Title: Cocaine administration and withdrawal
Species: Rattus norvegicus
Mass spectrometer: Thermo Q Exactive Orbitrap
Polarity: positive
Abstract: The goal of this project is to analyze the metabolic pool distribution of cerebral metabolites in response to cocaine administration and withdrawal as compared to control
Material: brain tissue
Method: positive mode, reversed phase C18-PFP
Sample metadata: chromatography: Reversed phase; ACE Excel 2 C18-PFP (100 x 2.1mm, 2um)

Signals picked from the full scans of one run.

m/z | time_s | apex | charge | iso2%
113.2 | 68 | 6.5e4 | - | -
273.0 | 68 | 4.0e4 | - | -
209.1 | 69 | 3.3e4 | - | -
349.9 | 69 | 3.2e4 | - | -
194.8 | 69 | 8.6e4 | - | -
167.1 | 69 | 8.3e4 | - | -
80.3 | 70 | 9.3e4 | - | -
88.2 | 70 | 5.7e4 | - | -
168.3 | 70 | 6.3e4 | - | -
224.1 | 70 | 5.3e4 | - | -
286.3 | 72 | 3.1e4 | 1 | -
603.6 | 72 | 2.7e4 | - | -
576.9 | 73 | 4.2e4 | - | -
649.5 | 73 | 3.3e4 | - | -
211.1 | 73 | 3.2e4 | - | -
227.4 | 73 | 3.1e4 | - | -
238.1 | 73 | 3.1e4 | - | -
594.2 | 73 | 3.1e4 | - | -
585.6 | 73 | 2.9e4 | - | -
372.0 | 73 | 3.4e4 | - | -
677.3 | 73 | 2.9e4 | - | -
666.4 | 74 | 1.1e5 | 1 | -
667.2 | 74 | 9.8e4 | - | -
684.4 | 74 | 3.0e4 | - | -
738.4 | 74 | 1.1e5 | - | -
675.2 | 74 | 8.6e4 | 1 | -
756.1 | 74 | 8.5e4 | 1 | -
657.3 | 74 | 5.9e4 | - | -
649.1 | 74 | 5.9e4 | 1 | -
258.1 | 74 | 5.5e4 | - | -
144.2 | 74 | 3.6e4 | - | -
346.2 | 75 | 1.1e5 | 1 | -
837.3 | 75 | 1.0e5 | 1 | 19
730.1 | 75 | 6.5e4 | 1 | 17
846.6 | 75 | 3.7e4 | 1 | 25
810.4 | 75 | 3.6e4 | - | -
765.4 | 75 | 3.3e4 | - | -
758.4 | 75 | 2.9e4 | 1 | -
896.8 | 75 | 1.1e5 | 1 | -
823.6 | 75 | 8.1e4 | 1 | -
815.1 | 75 | 7.7e4 | 1 | 12
811.1 | 75 | 6.6e4 | 1 | 17
891.4 | 75 | 4.2e4 | - | -
892.0 | 75 | 3.2e4 | - | -
909.6 | 76 | 1.1e5 | - | -
896.0 | 76 | 1.0e5 | - | -
910.3 | 76 | 6.0e4 | 1 | -
819.2 | 76 | 4.6e4 | - | -
918.3 | 76 | 3.1e4 | - | -
986.8 | 76 | 2.9e4 | - | -
965.9 | 76 | 2.9e4 | 1 | -
985.4 | 76 | 1.0e5 | 1 | -
904.4 | 76 | 5.7e4 | - | -
905.3 | 76 | 5.4e4 | 1 | -
360.2 | 76 | 4.6e4 | - | -
304.2 | 76 | 4.0e4 | - | -
269.2 | 76 | 3.1e4 | - | -
281.9 | 76 | 9.1e4 | - | -
478.3 | 76 | 7.4e4 | 1 | -
977.6 | 76 | 5.7e4 | 1 | -
184.3 | 76 | 3.3e4 | - | -
902.5 | 76 | 3.1e4 | - | -
965.4 | 76 | 2.7e4 | - | -
391.0 | 77 | 1.0e5 | 1 | -
990.4 | 77 | 6.5e4 | 1 | -
330.2 | 77 | 6.0e4 | - | -
83.0 | 77 | 3.2e4 | - | -
442.1 | 77 | 9.2e4 | 1 | 26
990.7 | 77 | 6.1e4 | - | -
177.2 | 77 | 4.3e4 | - | -
129.2 | 77 | 4.3e4 | - | -
253.1 | 77 | 3.5e4 | - | -
205.2 | 77 | 3.2e4 | - | -
369.1 | 77 | 2.9e4 | - | -
236.1 | 77 | 2.8e4 | - | -
172.1 | 77 | 2.7e4 | - | -
353.7 | 77 | 1.1e5 | 1 | -
387.1 | 77 | 8.9e4 | - | -
348.1 | 77 | 7.0e4 | - | -
161.4 | 77 | 6.7e4 | - | -
376.1 | 77 | 5.3e4 | 1 | -
352.9 | 77 | 4.9e4 | - | -
148.1 | 78 | 8.3e4 | - | -
298.1 | 78 | 3.9e4 | 1 | -
146.2 | 78 | 3.8e4 | - | -
222.1 | 79 | 5.5e4 | - | -
157.2 | 79 | 4.9e4 | - | -
213.1 | 79 | 4.0e4 | - | -
382.4 | 79 | 3.1e4 | - | -
366.0 | 79 | 5.1e4 | - | -
193.2 | 79 | 4.9e4 | - | -
373.5 | 79 | 4.7e4 | - | -
370.1 | 79 | 3.3e4 | - | -
189.1 | 79 | 3.3e4 | - | -
371.0 | 80 | 1.1e5 | 1 | -
918.2 | 80 | 8.0e4 | - | -
487.8 | 80 | 5.8e4 | - | -
269.2 | 80 | 5.0e4 | - | -
671.9 | 80 | 4.1e4 | - | -
669.3 | 80 | 4.0e4 | - | -
